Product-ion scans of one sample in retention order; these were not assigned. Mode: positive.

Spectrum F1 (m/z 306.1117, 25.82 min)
dominant, 70-100%: [202.9806]
minor, 10-30%: [59.9062	107.0213	112.9205	122.9422	171.1000	188.9402	219.0591	262.1730]
trace, 0-10%: [56.8993	94.9401	97.0415	111.1115	182.1068	218.0342	231.9425	242.0821	271.0363	274.0135	288.1668]

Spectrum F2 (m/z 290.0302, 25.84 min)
dominant, 70-100%: [287.9690]
major, 30-70%: [269.9819]

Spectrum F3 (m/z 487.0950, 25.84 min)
dominant, 70-100%: [139.9015]
major, 30-70%: [197.0200	215.1483	243.0280]
minor, 10-30%: [87.0016	130.9496	168.9464	170.0294	173.9358	182.0356	244.0915	371.0398]
trace, 0-10%: [83.8938	246.9115	290.0301	310.1334	356.1592	385.1053	397.3524	410.3028	428.2398	436.9471]

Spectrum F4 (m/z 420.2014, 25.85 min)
dominant, 70-100%: [118.8788]
minor, 10-30%: [128.9733	171.1355	265.0886	283.1042]
trace, 0-10%: [68.9164	80.9512	85.0515	111.0872	137.0347	343.3266]

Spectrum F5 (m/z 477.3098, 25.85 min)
dominant, 70-100%: [132.9672]
major, 30-70%: [89.0048	134.0229]
minor, 10-30%: [90.0252	177.0869	178.1448	277.2342]
trace, 0-10%: [87.0179	224.9949	235.0746	239.1589	252.1324	258.9914	259.9312	299.9535	307.1142	360.0844	417.1630	424.2593]

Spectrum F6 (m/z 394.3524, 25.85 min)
dominant, 70-100%: [70.9687	133.0075	195.1247]
major, 30-70%: [73.8961	85.1219	86.8670	88.0937	116.0961	168.9922	221.0811	231.2526	232.1566	245.0168]
minor, 10-30%: [101.9652	112.8878	122.9643	177.0336	192.9308	216.0062	226.2736	314.2985	362.2186]

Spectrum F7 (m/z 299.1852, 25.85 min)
dominant, 70-100%: [113.0838	136.9711]
major, 30-70%: [98.9182	107.0888	111.0382	123.1115	124.9436	152.9580	155.9547	163.1193	239.0852	268.1235	281.0949]
minor, 10-30%: [81.0502	108.9857	133.0428	134.9768	161.0880	173.0136	199.1084	263.0343	266.9395]

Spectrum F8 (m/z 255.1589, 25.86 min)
dominant, 70-100%: [225.0623]
major, 30-70%: [56.9240	94.9612	121.1259	123.0275	135.0491	136.9809	163.0605	195.0687	223.0264	226.9283	255.1610]
minor, 10-30%: [83.0122	96.9721	107.0185	110.8910	125.0594	132.9407	139.0251	177.0701	191.1334	209.0251]

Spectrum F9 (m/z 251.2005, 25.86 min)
dominant, 70-100%: [95.0307	105.1362	219.0888]
major, 30-70%: [68.9725	80.9752	108.9599	120.9551	122.9662	131.0994	140.9886	147.0284	151.0957	158.9019	165.0313	168.9673	173.0367	174.9860	187.0424	191.0195]
minor, 10-30%: [96.0426	177.1120	205.0388]

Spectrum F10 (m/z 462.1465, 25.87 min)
dominant, 70-100%: [358.9826]
major, 30-70%: [341.0061]
minor, 10-30%: [72.9928	90.9735	148.9070	166.8927	358.2483]
trace, 0-10%: [87.0075	105.0308	223.1138	224.9345	324.9210	340.2608	342.9325	362.0494	363.0910	427.0788]

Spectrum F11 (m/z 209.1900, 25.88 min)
dominant, 70-100%: [107.0379	134.9919	151.1065]
major, 30-70%: [56.9683	80.9757	82.9178	93.0672	94.9937	96.9815	109.0689	111.1157	120.9800	125.0097	148.9758	153.0246]
minor, 10-30%: [68.9948	123.0400	132.9946	139.1232	147.0774	163.0134	191.0103]

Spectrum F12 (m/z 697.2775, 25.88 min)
dominant, 70-100%: [138.0423	204.0311]
major, 30-70%: [148.0832	168.0191	186.0405	301.0579]
minor, 10-30%: [125.9948	143.9532	329.1023	339.7949	516.2831]
trace, 0-10%: [83.9209	115.9758	130.1516	135.9224	184.0435	216.1551	239.0886	254.2628	346.8546	413.0014]

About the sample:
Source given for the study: grassland soil
Instrument: Orbitrap Fusion
Study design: Water extract of grassland soil from a prairie biological station was analysed by LC-MS as a tutorial dataset.
Preparation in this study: Soil extracted with water; analysed by LC-MS on an Orbitrap Fusion.
Material: soil
Method: Orbitrap Fusion
Extract: water
Setting: prairie grassland
Project: Konza Prairie soil LCMS analysis
Keywords: soil, metals, grassland
MassIVE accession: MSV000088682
